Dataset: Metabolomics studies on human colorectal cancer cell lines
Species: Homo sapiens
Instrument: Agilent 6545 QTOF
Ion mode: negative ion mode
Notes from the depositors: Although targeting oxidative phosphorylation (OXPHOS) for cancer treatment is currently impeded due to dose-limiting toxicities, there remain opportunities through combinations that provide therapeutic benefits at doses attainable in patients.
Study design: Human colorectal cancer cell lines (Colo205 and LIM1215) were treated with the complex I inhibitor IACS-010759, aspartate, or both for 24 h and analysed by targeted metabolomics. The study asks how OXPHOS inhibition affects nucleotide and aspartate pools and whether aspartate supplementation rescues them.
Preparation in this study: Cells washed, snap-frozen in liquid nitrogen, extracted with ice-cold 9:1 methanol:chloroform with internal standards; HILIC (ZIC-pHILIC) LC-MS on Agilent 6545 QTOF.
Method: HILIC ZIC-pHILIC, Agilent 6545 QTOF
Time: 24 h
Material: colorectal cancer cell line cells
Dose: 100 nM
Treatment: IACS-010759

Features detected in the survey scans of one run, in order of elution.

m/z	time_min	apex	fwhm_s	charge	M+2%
326.035	16.59	2.8e3	10	-	-
366.040	16.59	2.8e3	19	-	-
351.042	16.59	2.2e3	24	-	-
391.091	16.59	2.2e3	45	-	-
112.040	16.59	2.1e3	17	-	-
261.090	16.60	7.8e3	8	-	-
260.088	16.60	7.3e3	18	-	-
160.007	16.60	6.3e3	16	-	-
701.085	16.60	6.0e3	19	-	-
99.057	16.60	5.8e3	18	-	-
144.065	16.60	5.2e3	18	-	-
254.097	16.60	4.6e3	18	-	-
260.108	16.60	3.9e3	18	-	-
160.023	16.60	3.6e3	18	-	-
185.056	16.60	2.5e3	16	-	-
373.086	16.60	2.5e3	7	-	-
166.070	16.60	2.0e3	62	-	-
651.110	16.60	2.0e3	18	-	-
254.078	16.61	8.3e3	18	1	-
243.061	16.61	6.0e3	16	-	-
170.997	16.61	4.9e3	21	-	-
964.202	16.61	4.7e3	14	-	-
1030.148	16.61	4.2e3	16	-	-
1008.166	16.61	4.1e3	15	-	-
262.086	16.61	4.0e3	17	-	-
330.058	16.61	3.0e3	18	-	-
547.166	16.61	2.6e3	20	-	-
673.094	16.61	2.4e3	19	-	-
171.077	16.61	2.4e3	17	-	-
261.091	16.62	9.1e3	16	-	-
636.143	16.62	7.7e3	14	-	-
144.046	16.62	4.6e3	45	-	-
243.081	16.62	4.2e3	14	-	-
228.116	16.62	4.1e3	19	-	-
282.033	16.62	3.7e3	38	-	-
418.097	16.62	3.5e3	14	-	-
171.012	16.62	3.1e3	7	-	-
210.106	16.62	2.3e3	19	-	-
418.188	16.62	2.2e3	24	-	-
288.085	16.63	6.1e3	18	-	-
210.088	16.63	4.3e3	20	-	-
529.043	16.63	3.4e3	13	-	-
181.061	16.63	2.7e3	24	-	-
329.117	16.63	2.5e3	39	-	-
410.048	16.63	2.3e3	22	-	-
238.127	16.64	3.0e3	31	-	-
86.025	16.64	2.6e3	20	-	-
291.048	16.64	2.4e3	16	-	-
494.992	16.64	2.2e3	4	-	-
329.060	16.65	6.4e3	24	-	-
197.056	16.65	4.3e3	18	-	-
372.043	16.65	3.5e3	26	-	-
362.008	16.65	3.5e3	23	-	-
204.053	16.65	3.4e3	18	-	-
189.036	16.65	3.1e3	5	-	-
310.078	16.65	2.5e3	17	-	-
477.726	16.65	2.2e3	9	-	-
350.060	16.66	6.9e3	20	-	-
205.052	16.66	4.1e3	34	-	-
444.995	16.66	2.6e3	6	-	-
199.072	16.68	2.6e3	16	-	-
284.031	16.68	2.2e3	24	-	-
242.071	16.69	7.0e3	40	-	-
417.186	16.69	6.7e3	29	-	-
242.099	16.69	2.8e3	19	-	-
723.066	16.69	2.5e3	24	-	-
201.040	16.69	2.2e3	28	-	-
366.130	16.70	4.4e3	9	-	-
382.100	16.70	4.0e3	17	-	-
383.100	16.70	2.4e3	18	-	-
282.055	16.70	2.4e3	11	-	-
167.045	16.70	2.3e3	4	-	-
293.175	16.71	3.2e3	34	-	-
840.186	16.71	2.3e3	11	-	-
73.030	16.71	2.0e3	17	-	-
78.969	16.72	7.3e3	7	-	-
468.127	16.72	2.4e3	23	-	-
223.170	16.73	2.9e3	36	-	-
382.122	16.73	2.5e3	14	-	-
188.960	16.73	2.1e3	17	-	-
171.013	16.73	2.1e3	3	-	-
215.090	16.73	2.0e3	23	-	-
175.024	16.74	8.1e3	16	-	-
237.143	16.74	7.9e3	64	-	-
299.138	16.74	4.0e3	5	-	-
115.017	16.74	3.1e3	20	-	-
862.167	16.74	2.3e3	10	-	-
477.732	16.74	2.1e3	5	-	-
156.960	16.74	2.0e3	13	-	-
130.062	16.76	3.2e3	28	-	-
320.028	16.76	2.3e3	29	-	-
115.004	16.77	5.5e3	17	-	-
111.000	16.77	3.3e3	16	-	-
310.124	16.77	2.7e3	13	-	-
175.040	16.78	4.4e3	14	-	-
175.060	16.78	4.3e3	43	-	-
110.985	16.78	3.5e3	21	-	-
359.140	16.78	3.2e3	6	-	-
188.091	16.78	3.0e3	6	-	-
603.984	16.78	2.3e3	5	-	-
